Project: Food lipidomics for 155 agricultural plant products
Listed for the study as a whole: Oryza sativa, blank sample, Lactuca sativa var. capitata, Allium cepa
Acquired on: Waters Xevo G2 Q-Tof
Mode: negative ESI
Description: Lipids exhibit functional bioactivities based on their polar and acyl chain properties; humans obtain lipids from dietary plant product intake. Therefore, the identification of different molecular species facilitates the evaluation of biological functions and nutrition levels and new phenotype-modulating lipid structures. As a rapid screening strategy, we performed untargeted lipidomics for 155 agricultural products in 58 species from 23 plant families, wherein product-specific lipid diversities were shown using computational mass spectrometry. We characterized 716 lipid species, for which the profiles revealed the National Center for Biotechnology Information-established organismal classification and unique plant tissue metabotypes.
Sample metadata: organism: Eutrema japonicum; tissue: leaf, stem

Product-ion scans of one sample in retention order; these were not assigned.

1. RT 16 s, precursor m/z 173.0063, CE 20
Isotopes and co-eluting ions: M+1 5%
strong (>30%): 115.0323 143.0277
medium (5-30%): 105.9733 147.9865 171.0256

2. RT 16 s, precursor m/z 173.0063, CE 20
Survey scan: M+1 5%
strong (>30%): 115.0333 143.0177 145.9940 148.0217
medium (5-30%): 115.0258 146.0206

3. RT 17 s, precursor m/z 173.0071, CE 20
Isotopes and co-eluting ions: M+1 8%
strong (>30%): 115.0255 143.0263 171.0151

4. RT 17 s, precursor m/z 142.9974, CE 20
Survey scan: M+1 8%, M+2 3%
strong (>30%): 115.0279

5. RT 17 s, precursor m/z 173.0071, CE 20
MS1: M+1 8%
strong (>30%): 103.0361 115.0253 119.0201 143.0258 144.0232 147.0135 171.0181

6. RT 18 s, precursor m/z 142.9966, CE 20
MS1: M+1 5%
strong (>30%): 115.0342

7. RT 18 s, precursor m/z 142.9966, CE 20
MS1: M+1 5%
strong (>30%): 115.0299 116.0343

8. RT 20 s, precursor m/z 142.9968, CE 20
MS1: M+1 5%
strong (>30%): 116.0152

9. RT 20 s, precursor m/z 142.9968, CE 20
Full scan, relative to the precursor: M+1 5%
strong (>30%): 115.0341

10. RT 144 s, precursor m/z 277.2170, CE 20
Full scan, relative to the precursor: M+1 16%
strong (>30%): 127.8374 159.8770 207.8554 259.8021 277.2203

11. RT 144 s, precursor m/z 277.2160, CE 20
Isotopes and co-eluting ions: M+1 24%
strong (>30%): 177.0393 181.8676 205.1040

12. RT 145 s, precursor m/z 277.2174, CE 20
strong (>30%): 201.8022

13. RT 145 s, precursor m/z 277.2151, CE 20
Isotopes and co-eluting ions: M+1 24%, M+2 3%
strong (>30%): 108.9175

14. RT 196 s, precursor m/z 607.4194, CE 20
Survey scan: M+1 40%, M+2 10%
strong (>30%): 178.8460 199.1307 235.5744

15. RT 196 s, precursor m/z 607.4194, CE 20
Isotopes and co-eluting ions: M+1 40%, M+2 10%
strong (>30%): 334.2372

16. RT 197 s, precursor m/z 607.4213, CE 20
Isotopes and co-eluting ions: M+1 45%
strong (>30%): 257.0644 257.2501 296.0925 394.2976

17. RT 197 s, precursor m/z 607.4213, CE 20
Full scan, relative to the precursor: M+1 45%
strong (>30%): 396.2444
medium (5-30%): 327.1337

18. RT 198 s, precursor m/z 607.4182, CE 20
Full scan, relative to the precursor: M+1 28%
strong (>30%): 162.8388 350.2328 605.4866

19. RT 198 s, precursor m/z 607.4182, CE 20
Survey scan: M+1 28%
strong (>30%): 351.2334 352.2295 550.3537 605.4644
medium (5-30%): 350.2340 364.7446

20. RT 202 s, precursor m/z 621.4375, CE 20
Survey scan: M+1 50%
strong (>30%): 570.1917

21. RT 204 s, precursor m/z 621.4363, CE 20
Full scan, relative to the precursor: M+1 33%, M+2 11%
strong (>30%): 249.7456 621.4305
medium (5-30%): 113.0223 205.1545

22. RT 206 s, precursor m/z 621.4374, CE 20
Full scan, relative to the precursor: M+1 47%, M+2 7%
strong (>30%): 350.2290

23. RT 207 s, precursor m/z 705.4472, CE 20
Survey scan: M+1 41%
strong (>30%): 277.2148
medium (5-30%): 278.2220 705.4537
weak (<5%): 445.2331

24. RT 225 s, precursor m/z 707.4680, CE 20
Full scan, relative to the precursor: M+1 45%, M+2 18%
strong (>30%): 277.2137 279.2280
medium (5-30%): 253.2130 278.2192 280.2408 707.4635
weak (<5%): 249.1811 447.2576

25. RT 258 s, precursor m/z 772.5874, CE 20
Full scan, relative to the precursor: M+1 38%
strong (>30%): 110.9847 772.5870
weak (<5%): 436.6815

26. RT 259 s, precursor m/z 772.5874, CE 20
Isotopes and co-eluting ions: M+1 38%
strong (>30%): 110.9844 772.5844

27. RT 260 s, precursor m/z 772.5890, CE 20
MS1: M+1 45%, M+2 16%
strong (>30%): 110.9856 772.5851

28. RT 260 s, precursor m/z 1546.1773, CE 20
strong (>30%): 772.5859 773.5905
medium (5-30%): 1546.1697

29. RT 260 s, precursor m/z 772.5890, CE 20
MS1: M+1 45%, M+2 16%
strong (>30%): 110.9846 772.5847

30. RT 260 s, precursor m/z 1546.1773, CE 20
strong (>30%): 772.5852 773.5925
medium (5-30%): 1546.1857

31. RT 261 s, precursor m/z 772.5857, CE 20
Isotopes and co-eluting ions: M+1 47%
strong (>30%): 110.9843 772.5875

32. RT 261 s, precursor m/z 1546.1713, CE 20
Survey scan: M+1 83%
strong (>30%): 772.5854
medium (5-30%): 773.5876 1546.1744

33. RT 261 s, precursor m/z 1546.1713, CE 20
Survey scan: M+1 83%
strong (>30%): 772.5865 773.5904
medium (5-30%): 1546.1838

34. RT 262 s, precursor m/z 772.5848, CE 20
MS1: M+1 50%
strong (>30%): 110.9855 772.5881

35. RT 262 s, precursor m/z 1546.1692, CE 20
strong (>30%): 772.5881 773.5928
medium (5-30%): 1546.1664

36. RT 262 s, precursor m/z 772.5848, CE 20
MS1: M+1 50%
strong (>30%): 110.9853 772.5843

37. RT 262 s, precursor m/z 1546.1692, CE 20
strong (>30%): 772.5884 773.5959
medium (5-30%): 772.7593 1546.1774

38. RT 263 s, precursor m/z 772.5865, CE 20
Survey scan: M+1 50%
strong (>30%): 110.9856 772.5851
weak (<5%): 759.8768

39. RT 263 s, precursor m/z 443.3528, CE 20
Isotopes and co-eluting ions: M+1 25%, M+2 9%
strong (>30%): 443.3529
medium (5-30%): 117.0324 118.0395 119.0436 145.0311
weak (<5%): 146.0385 163.0268 163.0421 165.0499

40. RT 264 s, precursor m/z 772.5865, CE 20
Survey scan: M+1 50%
strong (>30%): 110.9855 772.5875
weak (<5%): 390.2574 542.6082

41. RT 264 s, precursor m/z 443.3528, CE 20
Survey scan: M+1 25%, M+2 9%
strong (>30%): 443.3476
medium (5-30%): 118.0412 119.0512 145.0285 145.0413 146.0414 163.0383
weak (<5%): 117.0330 118.0287 118.0504 120.0463 162.0273 276.0044

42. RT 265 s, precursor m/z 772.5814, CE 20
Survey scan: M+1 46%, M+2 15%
strong (>30%): 110.9847 772.5846
weak (<5%): 111.0490 279.2085

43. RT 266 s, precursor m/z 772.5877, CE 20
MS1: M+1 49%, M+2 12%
strong (>30%): 110.9853 772.5820
weak (<5%): 111.9926 200.1259 381.3527

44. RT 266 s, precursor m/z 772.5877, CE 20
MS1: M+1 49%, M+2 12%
strong (>30%): 110.9848 772.5918
medium (5-30%): 390.2249
weak (<5%): 178.8875 283.2576 382.3342 383.3367 507.3310 596.5286

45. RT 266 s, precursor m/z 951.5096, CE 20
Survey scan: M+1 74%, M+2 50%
strong (>30%): 555.1877 951.5101
medium (5-30%): 540.1677 541.1703 542.1657 554.1838 556.1910 557.1959 626.2042 627.1994 905.4894 906.5037 907.5131
weak (<5%): 553.1708 578.1772 596.1877 609.1914 628.2078

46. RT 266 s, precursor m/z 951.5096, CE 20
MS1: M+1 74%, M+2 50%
strong (>30%): 555.1884 951.5106
medium (5-30%): 540.1671 541.1687 554.1806 556.1926 557.1992 626.1996 627.2085 628.2105 905.5016
weak (<5%): 497.1802 542.1666 550.1887 553.1768 629.2107 906.5076 907.5123

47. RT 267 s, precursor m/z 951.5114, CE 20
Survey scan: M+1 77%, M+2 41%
strong (>30%): 555.1879 951.5141
medium (5-30%): 540.1632 541.1653 554.1829 556.1906 557.1924 626.1984 627.2083 628.2097 905.5047 906.5107
weak (<5%): 542.1598 550.1863 553.1685 569.1939 907.5266

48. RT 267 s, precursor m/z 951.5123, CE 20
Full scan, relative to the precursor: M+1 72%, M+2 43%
strong (>30%): 555.1894 951.5118
medium (5-30%): 540.1660 541.1685 554.1783 556.1881 557.1928 626.2015 627.2101 628.2102 905.5042 906.5064
weak (<5%): 542.1723 550.1903 551.1951 553.1761 629.2183 907.4991

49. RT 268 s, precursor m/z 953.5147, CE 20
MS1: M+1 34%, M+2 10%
strong (>30%): 555.1860 556.1869 951.5084 953.5117
medium (5-30%): 540.1650 541.1680 542.1682 554.1780 557.1889 558.1974 626.1973 627.2083 628.2123 906.5104 907.5165
weak (<5%): 552.1840 905.5049 908.5112

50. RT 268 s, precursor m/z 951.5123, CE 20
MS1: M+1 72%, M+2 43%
strong (>30%): 555.1880 951.5123
medium (5-30%): 540.1643 541.1648 554.1835 556.1930 557.1937 626.2004 627.2072 628.2102 905.5060 906.5034
weak (<5%): 542.1622 551.1952 553.1816 907.5159 908.5219

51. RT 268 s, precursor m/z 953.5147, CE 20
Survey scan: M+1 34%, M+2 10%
strong (>30%): 555.1865 556.1908 951.5126 953.5142
medium (5-30%): 540.1627 541.1655 542.1672 554.1796 557.1878 558.1808 626.2064 627.2108 628.2128 905.5037 906.5099 907.5217
weak (<5%): 908.5127 909.5327

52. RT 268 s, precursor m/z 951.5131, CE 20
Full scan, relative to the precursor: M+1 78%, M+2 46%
strong (>30%): 555.1883 951.5108
medium (5-30%): 540.1655 541.1663 554.1784 556.1901 557.1860 626.1995 627.2084 628.2120 905.4973 906.5105 907.5152
weak (<5%): 542.1674 551.1973 552.1945 553.1748 568.1774

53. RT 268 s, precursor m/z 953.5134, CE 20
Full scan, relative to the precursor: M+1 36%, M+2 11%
strong (>30%): 555.1879 556.1915 951.5114 953.5157
medium (5-30%): 540.1633 541.1694 542.1707 553.1588 554.1790 557.1932 558.1945 626.1953 627.2048 628.2143 629.2112 906.5074 907.5089 908.5107

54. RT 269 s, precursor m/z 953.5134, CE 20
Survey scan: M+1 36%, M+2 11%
strong (>30%): 555.1850 556.1895 951.5122 953.5135
medium (5-30%): 540.1647 541.1671 542.1678 554.1832 557.1882 626.1912 627.2044 628.2097 629.2098 905.4936 906.5095 907.5084 908.5146
weak (<5%): 553.1706

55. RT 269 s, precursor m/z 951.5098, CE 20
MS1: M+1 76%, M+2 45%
strong (>30%): 555.1868 951.5091
medium (5-30%): 540.1621 541.1636 554.1777 556.1890 557.1877 626.1996 627.2073 905.5028 906.5067
weak (<5%): 497.1726 542.1605 551.1925 553.1771 628.2064 629.2086 907.5063

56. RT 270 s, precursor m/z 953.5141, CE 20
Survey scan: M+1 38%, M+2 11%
strong (>30%): 555.1834 556.1902 951.5074 953.5111
medium (5-30%): 540.1653 541.1639 542.1642 554.1799 557.1873 558.1895 626.1996 627.2058 628.2081 629.2108 905.5006 906.5047 907.4985 908.5263

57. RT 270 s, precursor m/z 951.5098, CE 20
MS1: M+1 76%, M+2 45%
strong (>30%): 555.1849 951.5094
medium (5-30%): 540.1633 541.1669 554.1821 556.1885 557.1837 626.2028 627.2070 628.2061 905.5078 906.5076 907.5104
weak (<5%): 497.1822 542.1571 550.1761 553.1704 906.4666

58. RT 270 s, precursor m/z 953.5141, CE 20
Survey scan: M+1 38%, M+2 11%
strong (>30%): 555.1876 556.1912 951.5090 953.5149
medium (5-30%): 540.1651 541.1718 542.1699 554.1757 557.1862 558.1906 626.2061 627.2048 628.2066 629.2117 906.5101 907.5158
weak (<5%): 905.5042 908.4892

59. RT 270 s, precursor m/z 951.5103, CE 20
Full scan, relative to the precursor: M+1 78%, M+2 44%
strong (>30%): 555.1861 951.5079
medium (5-30%): 540.1619 541.1675 554.1797 556.1897 557.1888 626.2026 627.2040 628.2100 905.5077 906.5057
weak (<5%): 497.1817 542.1691 551.1885 552.1987 553.1758 907.5106

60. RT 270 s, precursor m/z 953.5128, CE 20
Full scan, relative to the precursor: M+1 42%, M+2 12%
strong (>30%): 555.1871 556.1907 951.5144 953.5126
medium (5-30%): 540.1636 541.1661 542.1669 553.1801 554.1807 557.1864 558.1879 626.1911 627.2001 628.2071 629.2097 905.4962 906.5129 907.5112

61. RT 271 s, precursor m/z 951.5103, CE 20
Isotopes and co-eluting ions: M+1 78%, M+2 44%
strong (>30%): 555.1884 951.5107
medium (5-30%): 540.1653 541.1656 554.1805 556.1868 557.1843 626.2005 627.2055 628.2060 905.5007 906.5107 907.5150
weak (<5%): 497.1768 542.1660 551.1903

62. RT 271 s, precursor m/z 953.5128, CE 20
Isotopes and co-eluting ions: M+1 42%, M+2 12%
strong (>30%): 555.1890 556.1901 951.5116 953.5131
medium (5-30%): 540.1668 541.1672 542.1702 554.1801 557.1904 558.1888 626.2070 627.2090 628.2131 906.5070 907.5098 908.5107
weak (<5%): 553.1882 905.5147

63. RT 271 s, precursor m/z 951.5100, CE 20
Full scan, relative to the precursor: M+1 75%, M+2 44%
strong (>30%): 555.1848 951.5133
medium (5-30%): 540.1667 541.1698 554.1797 556.1895 557.1921 626.2015 627.2042 905.5072 906.5101 907.5109
weak (<5%): 542.1588 551.1943 553.1699 555.3127 569.2097 628.2136

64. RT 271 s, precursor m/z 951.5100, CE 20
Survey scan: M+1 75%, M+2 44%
strong (>30%): 555.1901 951.5117
medium (5-30%): 540.1661 541.1708 554.1813 556.1953 557.1865 626.2082 627.2064 905.5126 906.5026
weak (<5%): 542.1697 550.1714 596.1927 628.2153 629.2206 907.5187 908.5205

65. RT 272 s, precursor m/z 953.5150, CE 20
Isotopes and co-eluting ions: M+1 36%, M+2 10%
strong (>30%): 555.1876 556.1919 557.1891 951.5151 953.5122
medium (5-30%): 540.1642 541.1716 542.1573 543.1718 554.1738 558.1846 626.1935 627.2101 628.2000 629.2051 906.5131 907.5157
weak (<5%): 905.5185

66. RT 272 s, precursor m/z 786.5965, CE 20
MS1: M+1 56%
strong (>30%): 110.9846 786.6066
weak (<5%): 395.3455 701.5411

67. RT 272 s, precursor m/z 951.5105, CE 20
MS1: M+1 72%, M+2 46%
strong (>30%): 555.1884 951.5088
medium (5-30%): 540.1657 541.1694 554.1802 556.1945 626.2012 627.2133 628.2080 905.5187 906.5049
weak (<5%): 424.8484 551.1834 553.1770 557.1817 629.2207 907.5158 908.5170

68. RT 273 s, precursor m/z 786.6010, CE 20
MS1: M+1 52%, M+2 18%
strong (>30%): 110.9842 786.6013
medium (5-30%): 111.0102

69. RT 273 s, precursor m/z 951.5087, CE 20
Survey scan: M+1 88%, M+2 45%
strong (>30%): 555.1887 951.5107
medium (5-30%): 540.1695 554.1824 556.1949 627.2119 628.1906 905.5121
weak (<5%): 541.1535 541.1791 551.1985 557.2054 568.1984 572.5192 587.6170 626.1979 906.5377 907.4755

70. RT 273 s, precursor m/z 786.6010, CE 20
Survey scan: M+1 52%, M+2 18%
strong (>30%): 110.9866 786.6039
weak (<5%): 255.2298 394.3015

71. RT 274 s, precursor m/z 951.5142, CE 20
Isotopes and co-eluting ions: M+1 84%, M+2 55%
strong (>30%): 555.1909 951.5099
medium (5-30%): 540.1584 541.1603 554.1749 556.1804 557.1953 626.2097 905.5161
weak (<5%): 481.1410 522.1384 553.1832 554.2685 627.2064 628.3156 629.2050 907.5011 907.6099

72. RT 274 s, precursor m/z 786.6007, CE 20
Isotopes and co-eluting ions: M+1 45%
strong (>30%): 110.9852 786.5916
weak (<5%): 109.1194

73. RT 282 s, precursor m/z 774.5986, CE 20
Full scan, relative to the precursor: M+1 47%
strong (>30%): 110.9849 774.5974
medium (5-30%): 111.0406
weak (<5%): 152.9995

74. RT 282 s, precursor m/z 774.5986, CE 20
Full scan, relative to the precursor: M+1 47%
strong (>30%): 110.9844 774.5969
medium (5-30%): 111.0354 390.2509
weak (<5%): 111.0605 762.0479
